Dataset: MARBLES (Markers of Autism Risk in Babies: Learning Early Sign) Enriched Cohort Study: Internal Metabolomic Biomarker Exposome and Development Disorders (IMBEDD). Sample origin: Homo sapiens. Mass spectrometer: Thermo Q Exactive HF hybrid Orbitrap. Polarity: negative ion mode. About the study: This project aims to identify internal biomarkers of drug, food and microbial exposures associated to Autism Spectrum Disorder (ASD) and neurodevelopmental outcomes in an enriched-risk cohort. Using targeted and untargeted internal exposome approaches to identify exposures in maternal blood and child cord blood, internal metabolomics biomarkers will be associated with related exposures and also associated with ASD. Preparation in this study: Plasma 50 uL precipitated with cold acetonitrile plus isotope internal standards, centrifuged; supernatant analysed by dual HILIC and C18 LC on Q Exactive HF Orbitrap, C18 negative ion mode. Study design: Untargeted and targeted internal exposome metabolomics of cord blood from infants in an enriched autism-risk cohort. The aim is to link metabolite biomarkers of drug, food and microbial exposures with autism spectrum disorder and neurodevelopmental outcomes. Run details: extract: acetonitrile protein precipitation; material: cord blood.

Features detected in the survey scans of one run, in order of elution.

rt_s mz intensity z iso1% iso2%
21 326.068 3.5e4 - - -
21 226.922 3.4e4 - - -
21 203.129 3.4e4 - - -
21 286.622 3.4e4 - - -
21 114.934 3.3e4 - - -
21 104.043 3.1e4 - - -
21 127.015 3.0e4 - - -
21 318.832 2.8e4 - - -
21 122.033 2.3e4 - - -
21 118.927 2.1e4 - - -
21 294.910 2.1e4 - - -
21 126.905 1.2e4 - - -
21 117.279 2.5e5 - - -
21 157.087 2.3e5 - - -
21 95.952 1.1e5 - - -
21 461.965 3.9e4 - - -
21 117.236 3.5e4 - - -
21 273.891 2.3e4 - - -
21 281.051 2.2e4 - - -
21 211.056 1.3e4 - - -
21 148.962 9.7e3 - - -
21 147.030 8.5e3 - - -
22 280.622 3.4e4 - - -
22 389.051 3.0e4 - - -
22 244.888 2.2e4 - - -
22 115.921 2.1e4 - - -
22 316.886 2.1e4 - - -
22 208.937 1.3e4 - - -
22 417.995 1.1e4 - - -
22 142.983 1.9e5 - - -
22 96.978 1.9e5 - - -
22 295.112 5.2e4 - - -
22 469.110 4.5e4 - - -
22 124.040 3.3e4 - - -
22 129.092 2.6e4 - - -
22 382.877 2.3e4 - - -
22 366.985 1.9e4 - - -
22 189.041 1.9e4 - - -
22 303.109 1.2e5 - - -
22 117.299 8.0e4 - - -
22 176.901 4.6e4 - - -
22 90.988 3.7e4 - - -
22 171.139 3.0e4 - - -
22 145.051 2.8e4 - - -
22 235.954 2.6e4 - - -
22 324.884 2.4e4 - - -
22 187.134 2.0e4 - - -
22 224.906 2.0e4 - - -
22 169.054 2.0e4 - - -
22 205.035 1.8e4 - - -
22 117.277 2.1e5 - - -
22 117.298 7.7e4 - - -
22 288.122 4.7e4 2 41 -
22 287.114 3.5e4 - - -
22 158.090 2.8e4 - - -
22 90.988 2.4e4 - - -
22 272.889 2.4e4 - - -
22 442.843 1.7e4 - - -
23 240.088 3.7e4 - - -
23 136.040 2.7e4 - - -
23 91.019 2.6e4 - - -
23 178.898 7.6e3 - - -
23 354.871 7.4e3 - - -
23 141.986 2.6e5 - - -
23 303.611 4.2e4 - - -
23 293.176 3.5e4 - - -
23 185.082 2.3e4 - - -
23 296.617 1.8e4 - - -
23 377.034 1.5e4 - - -
23 346.918 8.5e3 - - -
23 141.017 7.3e4 - - -
23 132.954 6.7e4 - - -
23 302.242 4.2e4 - - -
23 209.934 3.6e4 - - -
23 111.020 2.2e4 - - -
23 156.976 2.0e4 - - -
23 245.139 1.9e4 - - -
23 197.004 1.6e4 - - -
23 185.057 1.4e4 - - -
24 98.972 2.8e4 - - -
24 378.890 1.8e4 - - -
24 273.207 1.7e4 - - -
24 112.993 1.6e4 - - -
24 144.075 1.5e4 - - -
24 353.874 8.8e3 - - -
24 208.935 2.6e5 - - -
24 117.278 1.8e5 - - -
24 117.256 5.8e4 - - -
24 89.030 3.6e4 - - -
24 140.997 3.5e4 - - -
24 91.009 1.5e4 - - -
24 193.124 1.4e4 - - -
24 295.613 1.4e4 - - -
24 227.165 1.2e4 - - -
24 398.880 2.1e4 - - -
24 336.871 2.1e4 - - -
24 158.952 1.9e4 - - -
24 155.010 1.9e4 - - -
24 144.977 1.8e4 - - -
24 272.883 1.5e4 - - -
24 200.924 1.4e4 - - -
24 114.020 1.3e4 - - -
24 402.995 6.3e3 - - -
24 173.082 2.2e4 - - -
24 166.015 1.9e4 - - -
24 442.017 1.6e4 - - -
24 162.894 1.5e4 - - -
24 253.217 1.4e4 - - -
24 280.626 1.4e4 - - -
24 356.908 7.4e3 - - -
25 132.954 6.3e4 - - -
25 200.953 1.9e4 - - -
25 157.051 1.8e4 - - -
25 311.902 1.7e4 - - -
25 417.017 1.6e4 - - -
25 108.046 1.5e4 - - -
25 268.901 1.5e4 - - -
25 114.056 7.5e3 - - -
25 210.932 1.0e5 - - -
25 117.279 8.7e4 - - -
25 96.976 7.0e4 - - -
25 117.280 5.3e4 - - -
25 184.950 4.7e4 - - -
25 308.933 3.7e4 - - -
25 89.019 3.5e4 - - -
25 258.942 2.6e4 - - -
25 180.926 2.1e4 - - -
25 142.975 2.0e4 - - -
25 213.150 1.9e4 - - -
25 145.062 1.9e4 - - -
25 149.055 1.7e4 - - -
25 187.061 1.6e4 - - -
25 201.041 1.5e4 - - -
25 211.931 1.4e4 - - -
25 224.999 1.3e4 - - -
25 336.894 1.2e4 - - -
25 172.960 9.6e3 - - -
25 255.066 7.8e3 - - -
25 231.087 6.9e3 - - -
25 139.040 6.5e3 - - -
25 220.960 4.1e4 - - -
25 118.952 2.1e4 - - -
25 287.911 1.9e4 - - -
25 173.000 1.6e4 - - -
25 170.944 1.5e4 - - -
25 232.945 1.4e4 - - -
25 312.899 1.3e4 - - -
25 264.899 1.2e4 - - -
25 288.953 9.5e3 - - -
25 220.927 7.1e3 - - -
25 94.975 6.9e3 - - -
25 190.955 8.3e4 - - -
25 117.299 6.6e4 - - -
25 176.984 3.2e4 - - -
25 100.986 3.0e4 - - -
25 208.921 2.3e4 - - -
25 94.998 2.1e4 - - -
25 331.995 2.0e4 - - -
25 234.921 1.7e4 - - -
25 129.017 1.7e4 - - -
25 330.915 1.6e4 - - -
25 156.999 1.4e4 - - -
25 242.942 1.4e4 - - -
25 230.917 1.3e4 - - -
26 286.912 1.1e5 - - -
26 178.963 5.4e4 - - -
26 288.909 4.6e4 - - -
26 232.979 3.9e4 - - -
26 334.897 2.6e4 - - -
26 262.927 2.4e4 - - -
26 228.932 2.4e4 - - -
26 174.962 2.1e4 - - -
26 214.029 2.0e4 - - -
26 233.924 1.9e4 - - -
26 118.041 1.8e4 - - -
26 200.945 1.4e4 - - -
26 137.036 1.3e4 - - -
26 99.009 1.3e4 - - -
26 154.928 1.2e4 - - -
26 292.002 1.1e4 - - -
26 116.035 7.8e3 - - -
26 541.334 6.9e3 - - -
26 174.955 7.5e4 - - -
26 164.957 3.9e4 - - -
26 194.940 3.7e4 - - -
26 140.997 3.4e4 - - -
26 89.030 3.1e4 - - -
26 144.976 2.7e4 - - -
26 364.889 2.3e4 - - -
26 164.964 1.9e4 - - -
26 156.955 1.9e4 - - -
26 168.973 1.7e4 - - -
26 368.900 1.7e4 - - -
26 241.945 1.6e4 - - -
26 155.947 1.5e4 - - -
26 172.915 1.4e4 - - -
26 206.950 1.3e4 - - -
26 280.236 1.3e4 - - -
26 94.986 1.2e4 - - -
26 256.927 3.7e4 - - -
